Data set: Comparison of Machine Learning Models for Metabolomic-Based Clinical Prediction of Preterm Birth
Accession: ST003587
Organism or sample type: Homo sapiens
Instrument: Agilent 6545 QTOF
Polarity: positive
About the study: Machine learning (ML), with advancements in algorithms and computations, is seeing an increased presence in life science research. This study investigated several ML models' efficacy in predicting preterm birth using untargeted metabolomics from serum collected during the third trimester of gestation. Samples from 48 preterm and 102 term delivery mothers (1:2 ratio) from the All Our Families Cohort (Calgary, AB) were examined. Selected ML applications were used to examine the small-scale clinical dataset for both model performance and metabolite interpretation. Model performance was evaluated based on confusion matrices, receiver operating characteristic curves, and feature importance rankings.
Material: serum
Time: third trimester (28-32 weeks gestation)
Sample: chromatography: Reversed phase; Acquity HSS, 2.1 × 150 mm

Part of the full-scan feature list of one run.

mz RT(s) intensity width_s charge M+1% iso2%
226.111 229 9.5e2 18 - - -
520.260 229 7.1e2 6 - - -
432.209 229 6.9e2 3 - - -
171.112 229 3.6e3 4 - - -
453.244 229 2.7e3 3 1 14 -
125.107 229 1.4e3 4 - - -
590.321 229 7.9e2 19 - - -
271.114 230 2.0e3 5 - - -
501.266 230 1.4e3 7 1 22 -
229.104 230 3.2e3 4 - - -
102.091 230 1.8e3 3 - - -
178.083 230 1.7e3 3 - - -
197.127 230 6.7e2 4 - - -
139.075 230 6.6e2 6 - - -
453.745 230 1.2e3 4 2 31 -
295.128 230 1.0e3 4 - - -
248.128 230 9.6e2 4 - - -
111.080 230 5.4e2 6 - - -
160.169 231 1.2e3 4 - - -
505.300 231 1.7e3 11 - - -
245.134 231 8.3e2 4 - - -
246.169 231 3.5e3 3 1 16 -
188.070 231 2.2e3 4 1 16 -
529.291 231 1.3e3 20 - - -
290.158 231 1.0e3 3 - - -
97.065 231 6.2e2 9 - - -
225.073 232 2.5e3 11 - - -
575.302 232 5.6e2 7 - - -
483.256 232 3.0e3 16 - - -
243.083 232 2.1e3 5 - - -
193.083 232 2.0e3 7 - - -
294.132 232 1.5e3 5 - - -
490.250 232 7.0e2 4 - - -
285.129 232 2.5e3 6 1 12 -
307.128 232 2.3e3 7 - - -
185.115 233 3.4e3 3 - - -
215.088 233 2.1e3 3 - - -
524.282 233 8.4e2 3 1 38 -
195.099 233 2.8e3 3 - - -
195.063 233 1.9e3 8 - - -
257.135 233 7.6e2 9 - - -
193.046 234 2.8e3 4 - - -
256.024 234 9.3e2 5 - - -
138.091 234 7.7e2 3 - - -
191.043 234 5.9e2 3 - - -
90.091 235 1.4e3 4 - - -
171.065 235 1.1e3 5 - - -
240.158 235 7.6e2 3 - - -
243.119 235 1.9e3 11 - - -
233.126 235 1.8e3 4 - - -
330.177 235 1.5e3 3 1 19 -
359.166 235 1.5e3 8 - - -
199.057 236 2.5e3 3 - - -
208.094 236 1.0e3 4 - - -
179.127 236 1.5e3 3 - - -
88.039 236 1.0e3 4 - - -
122.096 236 2.0e3 9 - - -
144.101 237 3.8e3 4 - - -
125.059 237 2.4e3 4 - - -
289.124 237 2.4e3 4 1 10 -
125.107 237 1.9e3 3 - - -
478.250 237 1.3e3 8 - - -
225.159 237 9.2e2 4 - - -
521.295 237 8.7e2 10 - - -
101.059 237 6.5e2 4 - - -
185.012 237 5.6e2 4 - - -
191.029 237 1.4e3 3 - - -
160.132 237 5.6e2 3 - - -
404.214 237 3.0e3 8 - - -
194.117 237 8.3e2 5 - - -
344.226 238 1.0e3 3 - - -
303.131 238 7.0e2 4 - - -
176.068 238 1.2e3 3 - - -
170.081 238 1.1e3 3 - - -
101.020 238 8.8e2 4 - - -
255.169 238 8.1e2 3 - - -
247.078 238 6.0e2 4 - - -
256.116 238 5.9e2 5 - - -
124.076 238 5.8e2 5 - - -
192.062 238 3.3e3 3 - - -
263.073 238 1.5e3 3 - - -
163.038 238 1.5e3 3 - - -
289.151 238 7.7e2 19 - - -
405.217 238 6.3e2 7 - - -
499.250 239 8.2e2 5 - - -
291.167 239 3.8e3 3 1 12 -
183.100 239 2.8e3 11 - - -
203.028 239 6.4e2 5 - - -
589.318 239 2.7e3 19 - - -
654.345 239 1.5e3 6 1 35 -
211.057 239 9.8e2 5 - - -
183.062 240 1.1e3 4 - - -
142.976 240 8.6e2 121 - - -
360.189 240 5.5e2 14 - - -
386.203 240 1.3e3 13 - - -
147.030 240 9.9e2 60 - - -
284.159 240 6.6e2 4 - - -
189.013 240 2.3e3 3 - - -
764.429 240 1.8e3 6 - - -
388.219 240 1.7e3 3 1 22 -
557.293 240 6.9e2 18 - - -
127.038 240 6.6e2 4 - - -
265.104 240 6.3e2 6 - - -
182.993 240 5.9e2 2 - - -
151.073 241 1.3e3 3 - - -
427.230 241 5.8e2 8 - - -
686.370 241 5.7e2 13 - - -
601.319 241 5.7e2 5 - - -
112.515 241 5.4e2 3 - - -
175.034 241 3.4e3 8 - - -
559.308 241 2.1e3 16 - - -
542.300 241 1.6e3 20 - - -
158.048 241 7.8e2 5 - - -
167.031 241 6.8e2 3 - - -
631.329 241 5.5e2 13 - - -
179.067 241 3.1e3 4 1 11 -
305.147 241 8.9e2 3 - - -
226.106 241 7.5e2 7 - - -
204.158 241 6.2e2 6 - - -
363.161 242 2.6e3 3 1 15 -
290.158 242 1.6e3 3 - - -
603.333 242 5.9e2 8 - - -
158.117 242 7.3e2 5 - - -
700.386 242 2.5e3 17 1 32 -
657.364 242 2.1e3 14 1 21 -
239.088 242 1.9e3 5 - - -
728.382 242 1.5e3 5 1 36 -
198.110 242 7.6e2 7 - - -
595.326 242 7.2e2 16 - - -
255.120 243 1.8e3 11 1 20 -
667.376 243 1.4e3 8 - - -
97.065 243 6.6e2 8 - - -
265.152 243 5.9e2 4 - - -
251.088 243 5.6e2 8 - - -
196.058 244 1.8e3 4 - - -
189.050 244 1.6e3 3 - - -
101.950 244 1.1e3 124 - - -
112.533 244 5.8e2 3 - - -
524.282 244 1.5e3 8 1 37 -
616.368 244 1.0e3 13 - - -
463.289 244 8.1e2 3 - - -
213.073 245 8.0e2 4 - - -
308.688 245 6.7e2 12 - - -
165.048 245 1.5e3 4 - - -
100.075 245 1.5e3 8 - - -
293.185 245 1.3e3 3 - - -
211.057 245 1.3e3 4 - - -
235.069 245 6.3e2 5 - - -
366.237 246 3.0e3 3 1 17 -
275.079 246 7.6e2 5 - - -
377.140 246 5.4e2 3 - - -
153.090 246 6.9e2 7 - - -
331.134 246 6.3e2 5 - - -
640.359 247 2.0e3 13 1 21 -
115.040 247 6.3e2 6 - - -
127.038 247 5.7e2 4 - - -
289.124 247 4.1e3 3 1 12 -
594.324 247 2.1e3 14 - - -
441.245 247 1.5e3 5 - - -
255.083 247 1.1e3 6 - - -
316.685 247 6.0e2 5 - - -
632.362 247 5.8e2 5 1 46 -
264.124 248 1.3e3 4 - - -
839.450 248 9.5e2 18 - - -
335.658 248 6.4e2 5 - - -
243.083 248 1.4e3 3 - - -
612.334 248 8.9e2 16 - - -
472.240 248 5.6e2 8 - - -
307.161 249 7.4e2 8 - - -
344.193 249 3.8e3 8 1 17 -
251.124 249 1.7e3 3 - - -
95.049 249 9.0e2 4 - - -
177.100 249 7.9e2 3 - - -
186.068 249 7.5e2 3 - - -
224.091 249 6.0e2 6 - - -
163.073 249 3.6e3 3 - - -
203.139 249 1.2e3 3 - - -
141.091 249 1.0e3 4 - - -
205.084 249 8.4e2 4 - - -
398.203 249 6.0e2 12 - - -
201.109 250 9.4e2 4 - - -
189.050 250 1.2e3 4 - - -
263.138 250 6.4e2 4 - - -
185.078 250 1.8e3 9 - - -
221.128 250 1.5e3 3 - - -
152.036 251 1.3e3 3 - - -
753.448 251 1.2e3 2 1 38 -
765.419 251 1.2e3 26 - - -
253.154 251 8.1e2 4 - - -
309.081 251 6.8e2 4 - - -
202.596 251 5.6e2 3 - - -
257.099 251 3.4e3 3 1 12 -
305.146 251 5.8e2 3 - - -
626.350 251 3.0e3 23 1 32 -
213.073 251 2.0e3 4 - - -
172.549 251 7.9e2 3 - - -
223.059 251 7.4e2 4 - - -
263.051 252 2.7e3 3 1 16 -
812.457 252 9.7e2 13 - - -
114.128 252 9.3e2 4 - - -
